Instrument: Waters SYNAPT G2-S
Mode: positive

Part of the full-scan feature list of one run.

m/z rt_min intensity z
213.110 2.03 1.4e3 -
143.073 2.03 1.0e3 -
105.954 2.03 1.8e2 -
201.074 2.11 1.0e3 -
221.138 2.11 4.4e2 -
140.990 2.11 3.7e2 -
257.098 2.11 3.4e2 -
154.967 2.11 2.8e2 -
235.093 2.11 2.7e2 -
133.929 2.11 2.0e2 -
133.086 2.17 1.6e3 -
177.113 2.17 9.7e2 -
193.917 2.17 6.5e2 -
231.120 2.17 3.3e2 -
211.095 2.17 3.2e2 -
391.193 2.17 2.3e2 -
145.103 2.17 1.7e2 -
185.117 2.17 1.3e2 -
171.100 2.25 1.1e3 -
220.936 2.25 3.8e2 -
259.116 2.25 3.4e2 -
156.965 2.25 2.1e2 -
229.106 2.30 3.7e2 -
195.099 2.30 3.6e2 -
303.139 2.30 2.1e2 -
177.127 2.30 2.1e2 -
341.120 2.30 1.9e2 -
223.094 2.38 1.9e3 -
654.164 2.38 6.7e2 -
653.992 2.38 5.7e2 -
650.827 2.38 4.1e2 -
251.902 2.38 3.6e2 -
287.918 2.38 2.9e2 -
149.953 2.38 2.8e2 -
292.857 2.38 2.4e2 -
158.003 2.38 2.2e2 -
771.289 2.38 2.2e2 -
303.179 2.44 4.0e2 -
210.941 2.44 3.4e2 -
295.151 2.44 3.1e2 -
225.910 2.44 2.6e2 -
142.986 2.44 2.6e2 -
227.090 2.50 1.7e3 -
231.061 2.50 6.6e2 -
428.187 2.50 5.9e2 -
219.900 2.50 2.3e2 -
116.951 2.50 1.6e2 -
285.130 2.58 1.6e3 -
123.081 2.58 1.2e3 -
225.044 2.58 7.8e2 -
335.996 2.58 6.8e2 -
240.007 2.58 6.5e2 -
169.087 2.58 4.7e2 -
316.994 2.58 3.9e2 -
193.949 2.58 3.3e2 -
138.989 2.64 7.8e2 -
357.897 2.64 7.8e2 -
304.915 2.64 5.1e2 -
359.893 2.64 4.1e2 -
237.939 2.64 3.3e2 -
780.395 2.64 3.2e2 -
647.677 2.64 3.0e2 -
650.652 2.64 2.9e2 -
127.979 2.64 2.7e2 -
227.124 2.64 2.6e2 -
329.848 2.64 2.3e2 -
110.009 2.64 2.2e2 -
189.946 2.64 2.0e2 -
682.171 2.71 7.9e2 3
246.895 2.71 4.4e2 -
313.883 2.71 3.7e2 -
220.933 2.71 3.0e2 -
270.887 2.71 2.1e2 -
411.763 2.71 2.0e2 -
104.009 2.71 2.0e2 -
190.955 2.71 1.7e2 -
653.663 2.77 1.9e3 -
784.596 2.77 1.2e3 -
653.499 2.77 8.7e2 -
267.120 2.77 7.8e2 -
207.099 2.77 5.6e2 -
314.994 2.77 5.6e2 -
650.664 2.77 4.7e2 -
178.911 2.77 2.4e2 -
265.104 2.77 2.1e2 -
297.872 2.77 1.5e2 -
211.144 2.85 9.1e2 -
179.990 2.85 4.2e2 -
191.931 2.85 3.7e2 -
237.935 2.85 3.7e2 -
307.150 2.85 3.7e2 -
251.170 2.85 2.9e2 -
207.985 2.85 2.8e2 -
275.887 2.85 2.2e2 -
108.962 2.85 2.0e2 -
755.368 2.91 1.3e3 2
755.118 2.91 1.1e3 2
755.865 2.91 8.0e2 -
271.152 2.91 6.3e2 -
209.943 2.91 6.2e2 -
